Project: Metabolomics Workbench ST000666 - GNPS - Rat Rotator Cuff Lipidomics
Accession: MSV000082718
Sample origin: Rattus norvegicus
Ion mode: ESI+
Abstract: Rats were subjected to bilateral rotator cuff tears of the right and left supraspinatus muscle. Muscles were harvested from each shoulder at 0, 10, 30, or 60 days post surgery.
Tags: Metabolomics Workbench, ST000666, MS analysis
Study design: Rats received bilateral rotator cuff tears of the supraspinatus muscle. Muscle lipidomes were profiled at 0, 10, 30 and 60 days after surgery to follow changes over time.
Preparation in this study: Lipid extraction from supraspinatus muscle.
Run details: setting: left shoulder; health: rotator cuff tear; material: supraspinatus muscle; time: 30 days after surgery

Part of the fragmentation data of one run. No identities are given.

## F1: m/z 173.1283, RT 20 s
[56.0502,2%]
[59.0624,6%]
[70.0659,7%]
[89.0346,12%]
[131.0825,22%]
[131.9613,3%]
[154.9763,67%]
[173.1275,100%]

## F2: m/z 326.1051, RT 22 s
[90.0556,8%]
[116.8911,3%]
[132.0766,100%]
[137.0456,23%]
[185.9573,7%]
[186.9951,18%]
[192.0160,8%]
[207.9882,5%]
[263.1107,25%]
[263.1467,13%]
[268.9996,5%]
[269.0907,4%]
[269.1111,3%]
[269.1257,8%]
[326.1064,2%]

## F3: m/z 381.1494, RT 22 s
[112.8955,91%]
[114.8933,55%]
[135.0032,42%]
[136.0478,9%]
[150.9763,12%]
[154.0577,12%]
[166.9526,27%]
[170.0316,9%]
[172.8500,7%]
[185.9622,36%]
[186.9949,43%]
[187.0112,10%]
[192.0145,45%]
[207.9885,27%]
[208.9877,10%]
[212.8437,8%]
[224.9147,8%]
[241.1427,17%]
[244.7893,11%]
[246.7810,12%]
[248.7810,10%]
[263.1101,100%]
[263.1445,52%]
[265.9433,16%]
[268.8307,25%]
[268.9975,40%]
[269.0876,21%]
[269.1279,39%]
[282.8953,12%]
[299.0108,60%]
[306.9093,7%]
[320.9784,10%]
[326.0889,8%]
[326.1111,36%]
[342.9639,21%]
[344.9980,10%]

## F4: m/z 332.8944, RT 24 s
[136.9404,100%]
[234.9178,92%]
[267.1108,3%]
[332.8954,23%]

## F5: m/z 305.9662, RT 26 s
[109.9172,3%]
[165.9663,15%]
[189.9793,3%]
[202.9403,2%]
[202.9695,6%]
[207.9886,100%]
[218.9436,31%]
[300.9477,17%]
[301.0695,12%]
[305.9673,8%]

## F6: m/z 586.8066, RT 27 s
[112.8966,14%]
[136.9404,15%]
[210.8719,14%]
[212.8469,10%]
[218.9436,34%]
[234.9173,41%]
[236.9146,11%]
[284.8079,14%]
[286.8067,10%]
[292.8757,100%]
[300.9485,25%]
[302.9464,9%]
[303.0254,11%]
[308.8495,63%]
[316.9221,49%]
[317.0432,26%]
[318.9233,10%]
[324.7431,9%]
[332.8959,25%]
[334.8937,22%]
[341.0092,11%]
[390.8541,28%]
[398.9250,9%]
[422.7180,12%]
[423.0120,13%]
[480.7646,14%]
[480.9256,32%]
[482.9227,10%]
[488.8291,91%]
[489.0916,11%]
[578.9048,29%]
[579.0253,10%]
[580.7399,19%]
[580.9054,28%]
[581.0078,11%]
[586.8090,66%]

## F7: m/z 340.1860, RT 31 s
[165.0570,4%]
[178.9408,3%]
[221.1128,2%]
[238.9627,4%]
[239.1267,3%]
[241.1289,39%]
[252.1400,7%]
[256.9718,4%]
[266.1222,2%]
[266.1509,49%]
[266.2147,4%]
[271.1024,3%]
[295.1644,3%]
[295.2057,7%]
[312.1210,3%]
[312.1941,100%]
[323.2340,2%]
[340.1902,58%]

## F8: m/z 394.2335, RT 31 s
[137.0456,100%]
[212.8585,6%]
[214.8407,2%]
[233.0646,3%]
[241.1304,3%]
[266.1536,4%]
[312.1923,14%]
[340.1884,17%]
[349.0561,42%]
[349.1173,4%]
[349.1495,6%]
[349.1799,10%]
[349.2074,3%]
[349.3255,3%]
[394.2358,36%]

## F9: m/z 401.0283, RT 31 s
[59.0623,4%]
[136.9398,43%]
[137.0481,3%]
[149.0199,3%]
[166.9510,5%]
[174.8969,29%]
[176.8769,4%]
[196.8861,3%]
[212.8495,13%]
[233.0649,5%]
[235.1620,4%]
[241.1284,6%]
[266.1553,6%]
[289.0723,3%]
[303.0577,16%]
[312.0707,3%]
[312.1069,4%]
[312.1944,21%]
[319.0479,8%]
[340.1900,12%]
[340.2458,10%]
[341.0077,22%]
[347.9596,4%]
[349.0570,88%]
[349.0985,3%]
[349.1200,5%]
[349.1420,2%]
[349.1756,6%]
[349.1967,14%]
[349.2414,4%]
[349.2922,6%]
[394.1666,13%]
[394.2332,100%]
[394.2779,2%]
[394.3125,11%]
[401.0263,16%]

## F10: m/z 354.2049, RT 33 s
[219.0208,2%]
[243.0182,3%]
[261.0301,13%]
[266.1472,4%]
[326.1726,2%]
[326.2107,100%]
[354.2063,49%]

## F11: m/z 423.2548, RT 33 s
[196.8768,3%]
[261.0299,7%]
[266.1517,3%]
[278.9485,2%]
[280.9437,3%]
[326.2097,36%]
[354.2042,29%]
[363.0750,2%]
[408.9956,15%]
[409.1638,100%]
[409.2711,6%]
[409.3009,5%]

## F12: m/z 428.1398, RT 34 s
[136.0617,17%]
[232.9947,2%]
[261.0305,3%]
[272.9494,1%]
[272.9698,6%]
[278.9554,2%]
[280.9492,2%]
[290.9820,4%]
[326.1741,2%]
[326.2088,20%]
[348.0715,6%]
[354.2060,17%]
[357.2697,1%]
[375.2835,2%]
[387.0060,4%]
[405.0118,8%]
[407.8777,2%]
[408.9956,7%]
[409.0322,3%]
[409.1619,66%]
[409.3068,7%]
[422.9673,4%]
[423.1410,3%]
[423.1820,2%]
[423.2059,3%]
[423.2295,3%]
[423.2711,45%]
[428.1400,100%]

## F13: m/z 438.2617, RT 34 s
[59.0639,3%]
[239.1478,2%]
[272.9710,4%]
[279.9601,2%]
[290.9818,3%]
[326.2139,6%]
[348.0694,3%]
[354.2055,6%]
[387.0064,1%]
[405.0182,7%]
[409.0006,2%]
[409.1642,12%]
[409.2063,1%]
[423.2690,14%]
[428.0376,13%]
[428.1397,73%]
[428.1824,3%]
[428.2122,2%]
[428.2477,2%]
[428.2748,3%]
[428.2993,4%]
[428.3288,2%]
[438.2608,100%]

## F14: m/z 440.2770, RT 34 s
[59.0630,18%]
[239.1465,3%]
[326.2072,2%]
[354.1984,3%]
[382.2907,3%]
[405.0039,5%]
[409.1638,8%]
[422.2585,3%]
[422.2891,2%]
[423.2646,4%]
[428.0369,9%]
[428.1389,30%]
[428.2456,2%]
[436.9046,2%]
[438.1448,2%]
[438.1952,21%]
[438.2611,100%]
[438.3263,13%]
[438.3645,4%]
[440.2768,69%]

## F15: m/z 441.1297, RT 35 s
[59.0646,8%]
[260.9419,5%]
[274.9727,3%]
[278.9519,6%]
[308.9609,3%]
[320.9670,5%]
[338.9825,3%]
[342.0452,2%]
[356.8884,2%]
[374.9044,2%]
[380.8697,3%]
[380.9105,2%]
[380.9766,7%]
[398.9868,7%]
[409.1547,2%]
[416.9469,2%]
[417.1543,2%]
[423.2396,2%]
[423.2772,8%]
[423.3067,2%]
[428.0377,2%]
[428.1357,8%]
[428.1510,8%]
[438.1970,8%]
[438.2306,3%]
[438.2636,57%]
[438.3203,4%]
[438.3383,6%]
[441.1320,100%]

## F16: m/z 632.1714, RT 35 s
[260.9398,2%]
[278.9527,5%]
[320.9709,2%]
[380.9990,5%]
[398.9910,6%]
[399.0928,2%]
[409.1617,5%]
[428.1317,2%]
[428.2500,3%]
[438.1830,2%]
[438.2187,5%]
[438.2628,17%]
[440.1613,3%]
[440.1917,5%]
[440.2306,2%]
[440.2776,18%]
[440.3024,5%]
[440.3445,19%]
[440.3907,3%]
[440.8779,2%]
[440.9298,3%]
[440.9740,2%]
[441.0887,4%]
[441.1339,73%]
[441.1950,13%]
[441.2194,2%]
[441.2373,6%]
[441.2818,25%]
[441.3264,2%]
[441.3506,16%]
[545.1763,4%]
[571.9218,3%]
[572.0123,5%]
[573.1582,9%]
[603.1570,3%]
[632.1699,100%]

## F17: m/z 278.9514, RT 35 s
[81.0715,4%]
[98.9752,10%]
[136.9379,34%]
[142.0320,7%]
[149.0227,100%]
[154.0810,11%]
[154.9449,4%]
[158.9954,14%]
[159.0338,7%]
[160.0473,13%]
[171.0381,4%]
[173.0556,10%]
[176.9204,4%]
[177.0127,9%]
[177.0367,5%]
[177.9563,8%]
[178.0530,10%]
[189.1655,5%]
[195.1108,8%]
[200.9846,4%]
[201.0461,34%]
[205.0921,8%]
[208.0095,4%]
[218.9285,14%]
[218.9425,5%]
[219.0179,11%]
[219.0539,7%]
[226.0177,13%]
[236.9388,16%]
[243.1370,4%]
[244.0286,4%]
[254.9505,9%]
[260.9948,9%]
[261.0307,9%]
[261.0424,7%]
[278.9520,44%]

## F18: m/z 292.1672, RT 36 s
[84.0811,6%]
[136.9367,2%]
[149.0242,42%]
[154.0774,3%]
[158.9945,4%]
[171.0338,7%]
[173.0523,5%]
[176.9870,3%]
[194.9247,5%]
[195.0143,4%]
[196.1081,3%]
[196.1456,3%]
[201.0455,37%]
[202.1081,5%]
[205.0833,3%]
[209.1459,3%]
[212.9276,4%]
[214.9609,3%]
[219.0204,4%]
[219.0293,2%]
[219.0570,23%]
[230.9405,6%]
[236.9403,21%]
[243.0264,4%]
[243.1524,5%]
[254.9397,3%]
[261.0314,6%]
[272.9566,7%]
[278.9545,44%]
[278.9975,9%]
[279.0927,100%]
[279.1286,5%]
[279.1435,5%]
[279.2111,11%]
[279.2252,8%]

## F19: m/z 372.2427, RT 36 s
[59.0627,4%]
[134.0984,1%]
[148.8280,1%]
[149.0213,4%]
[159.0377,1%]
[173.0497,2%]
[195.9669,1%]
[201.0466,3%]
[219.0565,10%]
[226.0194,1%]
[227.1798,2%]
[230.9436,2%]
[236.9379,2%]
[243.1634,2%]
[243.1942,2%]
[250.1494,1%]
[251.1570,1%]
[254.9588,2%]
[261.0291,1%]
[262.0517,1%]
[272.9568,4%]
[278.9521,12%]
[279.0709,2%]
[279.0928,23%]
[279.1133,2%]
[279.1287,2%]
[279.1443,5%]
[279.2146,1%]
[279.2299,1%]
[289.0053,2%]
[292.1667,17%]
[292.2276,8%]
[292.2428,2%]
[349.1251,1%]
[356.2134,10%]
[372.2465,100%]

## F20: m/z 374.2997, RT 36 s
[59.0632,18%]
[219.0583,8%]
[230.9388,2%]
[234.9980,4%]
[251.1599,3%]
[278.9542,4%]
[279.0923,16%]
[292.1668,7%]
[292.2183,2%]
[292.2324,3%]
[340.1836,3%]
[356.2114,15%]
[357.2105,2%]
[358.2213,3%]
[372.1719,3%]
[372.2039,5%]
[372.2454,100%]
[372.3107,6%]
[374.3030,6%]

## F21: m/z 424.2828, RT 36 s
[59.0627,2%]
[195.0916,5%]
[212.1181,27%]
[220.0845,1%]
[239.1482,2%]
[258.9955,2%]
[267.1210,2%]
[279.0995,1%]
[280.9495,1%]
[313.1451,5%]
[321.9654,2%]
[341.1284,1%]
[356.2102,1%]
[372.2447,5%]
[374.2488,1%]
[374.2866,1%]
[382.9998,1%]
[387.1815,18%]
[389.1800,2%]
[404.2018,3%]
[404.2589,3%]
[404.2819,4%]
[406.2033,51%]
[406.2904,15%]
[424.2817,100%]

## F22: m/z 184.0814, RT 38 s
[82.9989,55%]
[101.0087,100%]
[111.0041,61%]
[119.0193,17%]
[124.0241,44%]
[142.0345,17%]
[143.0177,8%]
[143.0549,30%]
[161.0654,29%]
[184.0810,5%]

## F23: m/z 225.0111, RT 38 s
[55.0586,6%]
[82.9986,47%]
[101.0090,100%]
[105.0349,6%]
[109.0300,5%]
[111.0045,47%]
[119.0188,19%]
[122.9793,10%]
[124.0240,84%]
[127.0388,7%]
[140.9849,8%]
[141.0397,6%]
[142.0346,45%]
[143.0192,29%]
[143.0549,77%]
[155.0847,6%]
[158.9968,6%]
[161.0299,29%]
[161.0653,90%]
[165.0008,8%]
[165.0497,21%]
[175.0778,5%]
[177.0071,7%]
[179.0399,11%]
[179.0788,6%]
[179.9899,15%]
[183.0027,17%]
[184.0459,16%]
[184.0816,69%]
[185.0847,6%]
[197.0961,8%]
[201.0086,10%]
[202.0549,5%]
[203.1091,19%]
[219.0177,5%]
[225.0124,28%]

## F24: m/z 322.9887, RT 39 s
[59.0647,17%]
[98.9736,12%]
[161.0294,7%]
[161.0665,68%]
[165.0502,8%]
[165.0750,13%]
[177.0077,10%]
[179.0388,6%]
[179.0826,14%]
[179.9886,7%]
[180.9792,13%]
[183.0129,12%]
[184.0461,9%]
[184.0822,53%]
[197.0979,13%]
[202.0537,14%]
[202.0954,15%]
[202.9623,13%]
[203.1091,8%]
[207.1718,21%]
[219.0203,21%]
[225.0066,6%]
[225.0161,16%]
[225.0884,18%]
[225.1959,100%]
[227.0233,6%]
[240.9872,67%]
[243.0290,8%]
[258.9972,68%]
[261.0316,71%]
[262.9725,6%]
[263.0172,9%]
[277.0076,26%]
[282.0073,7%]
[300.0276,9%]
[322.9862,14%]

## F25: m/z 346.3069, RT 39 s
[59.0631,100%]
[165.0492,4%]
[183.9973,4%]
[219.0184,8%]
[225.0129,8%]
[225.1956,22%]
[226.0096,31%]
[226.2207,4%]
[240.9882,4%]
[243.0192,8%]
[244.0216,26%]
[244.0356,5%]
[244.9879,4%]
[256.9796,4%]
[257.9769,4%]
[258.9980,20%]
[261.0306,25%]
[262.0319,33%]
[262.9894,5%]
[263.9802,6%]
[264.1783,5%]
[277.0095,24%]
[281.1103,5%]
[286.0359,8%]
[286.0670,14%]
[298.9863,5%]
[300.0224,9%]
[303.0765,4%]
[304.0785,12%]
[305.2384,4%]
[323.1180,11%]
[323.1587,7%]
[323.1997,7%]
[323.2665,6%]
[328.2275,4%]
[346.3095,35%]

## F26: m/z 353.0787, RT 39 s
[59.0617,2%]
[184.0806,2%]
[202.0045,2%]
[203.0004,4%]
[218.9885,1%]
[219.0177,2%]
[220.0248,2%]
[225.1953,6%]
[226.0170,2%]
[232.9856,1%]
[244.0211,10%]
[250.9921,2%]
[258.9960,7%]
[261.0306,14%]
[262.0316,27%]
[263.0311,3%]
[263.9731,2%]
[264.1737,3%]
[270.9423,3%]
[277.0089,8%]
[292.9971,2%]
[293.0079,2%]
[299.9885,2%]
[300.0398,4%]
[304.0545,2%]
[304.0833,12%]
[322.9952,3%]
[323.1408,1%]
[323.2000,1%]
[323.2618,2%]
[346.1345,3%]
[346.2041,2%]
[346.2578,9%]
[346.2870,3%]
[346.3068,22%]
[353.0787,100%]

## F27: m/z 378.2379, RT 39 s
[174.9202,2%]
[261.0289,9%]
[262.0303,13%]
[263.0331,2%]
[274.9820,3%]
[277.0128,4%]
[277.0263,4%]
[284.9944,5%]
[295.0362,7%]
[304.0898,3%]
[309.2090,4%]
[311.2193,5%]
[326.0203,4%]
[333.2719,2%]
[345.0160,5%]
[346.1148,4%]
[346.3025,6%]
[350.3044,3%]
[351.2921,3%]
[353.0792,56%]
[353.1927,3%]
[353.2857,4%]
[363.0239,3%]
[368.0442,2%]
[368.1795,2%]
[368.2796,100%]
[378.2405,26%]

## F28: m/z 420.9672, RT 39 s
[216.9580,2%]
[229.0950,3%]
[240.9028,6%]
[262.0349,9%]
[278.9527,13%]
[281.1407,8%]
[294.9283,3%]
[295.0408,4%]
[295.1161,2%]
[300.9188,12%]
[303.0809,2%]
[312.8474,5%]
[312.9497,3%]
[320.2155,3%]
[326.0230,3%]
[336.9352,2%]
[342.9742,2%]
[345.0175,2%]
[350.3026,3%]
[353.0543,2%]
[353.0784,9%]
[353.1011,2%]
[354.8679,4%]
[360.9428,10%]
[360.9787,8%]
[368.2093,7%]
[368.2795,46%]
[378.2436,20%]
[378.2992,2%]
[378.3499,3%]
[378.9565,5%]
[415.1832,12%]
[415.2130,100%]
[415.2618,5%]
[415.2934,4%]

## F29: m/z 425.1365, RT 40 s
[59.0626,2%]
[240.9809,1%]
[276.9222,2%]
[278.9562,4%]
[281.1352,2%]
[288.9474,2%]
[294.9258,1%]
[295.0340,3%]
[295.1197,1%]
[301.0057,1%]
[302.9299,1%]
[322.9885,1%]
[333.2672,1%]
[336.9458,2%]
[342.9781,1%]
[345.0161,2%]
[353.0783,6%]
[360.9963,4%]
[365.1839,1%]
[368.2809,12%]
[372.2942,1%]
[377.9330,1%]
[378.2425,6%]
[378.2758,2%]
[378.9710,1%]
[397.0396,2%]
[407.3718,1%]
[408.3119,1%]
[415.2104,36%]
[415.2628,2%]
[415.3042,6%]
[420.9654,7%]
[421.2143,3%]
[421.2515,7%]
[421.2814,4%]
[425.1377,100%]

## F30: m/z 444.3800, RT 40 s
[59.0634,13%]
[276.0040,4%]
[281.1385,13%]
[368.3051,2%]
[378.2322,3%]
[387.1856,7%]
[397.1947,5%]
[402.0139,2%]
[408.0500,3%]
[413.9133,3%]
[415.2126,100%]
[415.2519,2%]
[421.2724,2%]
[425.1388,43%]
[425.2865,10%]
[425.3432,5%]
[432.1956,8%]
[432.2397,15%]
[432.3278,5%]
[444.3790,15%]

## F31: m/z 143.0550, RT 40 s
[56.0544,3%]
[59.0627,100%]
[60.0459,18%]
[82.9952,7%]
[84.0803,36%]
[101.0094,30%]
[101.1094,56%]
[102.0126,22%]
[102.0923,4%]
[111.0032,15%]
[112.0042,3%]
[119.0203,6%]
[125.0276,19%]
[143.0556,4%]

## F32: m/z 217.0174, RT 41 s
[111.0029,7%]
[138.9670,5%]
[143.1537,100%]
[217.0179,72%]

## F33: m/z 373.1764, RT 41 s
[59.0634,56%]
[192.9444,3%]
[195.0378,8%]
[210.9413,6%]
[216.9892,5%]
[224.0481,3%]
[234.9842,3%]
[234.9985,7%]
[237.0832,8%]
[240.9981,4%]
[241.2336,3%]
[241.9956,4%]
[252.9909,6%]
[259.0472,3%]
[260.0539,5%]
[260.9946,12%]
[261.0300,11%]
[261.0535,5%]
[262.0336,8%]
[277.0490,8%]
[279.0106,20%]
[285.2080,14%]
[289.9471,3%]
[295.0388,18%]
[302.0132,4%]
[302.0678,6%]
[309.2441,5%]
[312.9422,12%]
[315.2007,13%]
[327.0768,10%]
[336.9429,5%]
[337.0698,3%]
[337.1059,50%]
[337.1990,7%]
[344.2109,3%]
[344.2816,100%]

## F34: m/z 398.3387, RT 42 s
[59.0632,64%]
[195.0403,7%]
[210.9442,5%]
[216.9827,7%]
[222.9822,8%]
[223.9885,4%]
[235.0016,10%]
[252.9883,4%]
[253.0081,6%]
[254.1119,6%]
[259.1709,4%]
[260.9955,9%]
[261.0361,13%]
[262.0321,10%]
[279.0023,20%]
[284.0459,5%]
[285.2076,13%]
[295.0371,27%]
[296.0206,9%]
[296.2184,6%]
[302.0296,6%]
[302.0521,6%]
[313.0503,6%]
[315.1295,6%]
[337.0783,5%]
[337.1075,55%]
[338.9721,3%]
[344.0657,3%]
[344.2437,8%]
[344.2791,100%]
[357.2152,11%]
[373.1907,23%]
[373.2243,7%]
[373.2524,65%]
[373.2957,9%]
[398.3362,80%]

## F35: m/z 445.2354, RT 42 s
[59.0630,100%]
[234.9954,3%]
[241.2423,7%]
[242.9851,3%]
[258.9950,3%]
[279.0035,4%]
[283.0028,3%]
[285.2036,3%]
[292.8984,4%]
[296.0428,7%]
[298.8925,3%]
[302.1375,3%]
[303.1276,4%]
[325.0114,12%]
[334.9922,7%]
[337.1078,13%]
[339.2734,3%]
[344.2626,6%]
[344.2800,22%]
[345.0188,4%]
[357.2187,3%]
[370.9291,3%]
[373.2558,8%]
[385.0380,4%]
[394.8458,3%]
[395.0375,4%]
[398.2629,6%]
[398.2874,3%]
[398.3255,8%]
[398.3474,11%]
[403.0010,4%]
[436.9410,5%]
[437.1942,88%]
[437.2386,9%]
[437.2645,7%]
[437.3051,15%]

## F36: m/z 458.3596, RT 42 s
[59.0628,15%]
[260.9945,3%]
[279.0012,3%]
[318.9749,3%]
[337.1166,5%]
[339.2227,2%]
[343.0265,2%]
[344.0670,2%]
[344.2854,13%]
[345.0188,4%]
[357.2379,4%]
[359.0371,3%]
[373.2412,4%]
[385.0223,2%]
[395.0560,4%]
[397.9758,2%]
[398.2840,4%]
[398.3083,3%]
[398.3419,7%]
[403.0077,7%]
[417.0085,3%]
[436.9440,4%]
[437.1917,50%]
[437.2354,9%]
[437.3893,7%]
[444.9206,3%]
[445.2409,100%]
[445.2975,7%]
[445.3297,2%]
[445.3418,9%]
[445.3730,20%]
[458.3591,17%]

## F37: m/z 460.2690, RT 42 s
[59.0640,11%]
[119.0865,21%]
[135.0831,7%]
[240.9872,3%]
[292.9338,4%]
[295.0385,3%]
[343.0147,5%]
[344.2832,9%]
[359.0033,3%]
[359.0184,14%]
[373.2542,3%]
[377.0396,7%]
[379.9361,3%]
[383.2123,3%]
[384.9962,3%]
[395.0308,8%]
[398.2847,3%]
[398.9783,3%]
[399.9283,3%]
[403.0034,3%]
[415.2186,21%]
[415.2374,3%]
[415.9807,5%]
[437.1674,4%]
[437.2018,40%]
[437.2433,5%]
[437.3282,5%]
[445.0946,7%]
[445.2411,100%]
[445.3179,4%]
[445.3390,5%]
[445.3882,8%]
[458.2590,11%]
[458.2844,7%]
[458.3627,20%]
[460.2655,32%]

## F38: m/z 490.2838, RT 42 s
[162.0554,1%]
[219.1806,2%]
[274.9763,1%]
[281.1338,4%]
[283.1071,2%]
[315.1883,1%]
[337.1022,6%]
[361.0432,2%]
[376.9259,2%]
[377.0286,4%]
[384.9304,2%]
[384.9836,1%]
[392.8992,3%]
[395.0396,7%]
[398.3319,7%]
[398.3464,2%]
[415.2097,14%]
[417.9956,2%]
[430.1856,3%]
[436.9419,4%]
[437.0842,7%]
[437.1920,20%]
[437.2276,3%]
[445.2427,34%]
[445.2877,2%]
[445.3447,2%]
[445.3730,7%]
[446.2267,2%]
[448.1861,2%]
[458.3567,10%]
[460.2047,2%]
[460.2709,22%]
[460.3140,4%]
[460.3640,9%]
[460.3999,1%]
[490.2861,100%]

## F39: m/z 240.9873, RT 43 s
[98.9756,33%]
[109.0745,5%]
[116.9884,2%]
[126.1007,3%]
[138.9635,7%]
[140.0018,16%]
[153.0652,2%]
[156.9730,4%]
[158.0175,3%]
[158.9957,5%]
[159.0313,5%]
[170.0935,7%]
[177.0046,2%]
[180.9740,4%]
[195.0355,100%]
[197.1372,2%]
[198.9821,2%]
[200.0604,4%]
[240.9876,5%]

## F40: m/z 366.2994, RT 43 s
[109.1057,3%]
[135.1154,3%]
[137.0433,10%]
[147.1155,3%]
[153.0675,3%]
[156.9710,3%]
[158.9957,3%]
[159.1141,4%]
[170.0936,14%]
[174.9798,4%]
[177.0057,4%]
[177.0438,5%]
[180.9745,4%]
[195.0143,3%]
[195.0356,100%]
[197.1363,5%]
[198.9847,4%]
[200.0587,3%]
[216.9937,8%]
[223.1103,6%]
[224.1056,5%]
[240.9599,3%]
[241.1301,48%]
[241.1716,10%]
[241.2162,3%]
[258.9980,12%]
[264.9609,5%]
[277.0050,15%]
[313.2487,13%]
[330.2826,3%]
[331.2647,21%]
[342.9915,3%]
[348.2898,19%]
[349.2746,13%]
[349.2887,9%]
[366.3005,31%]
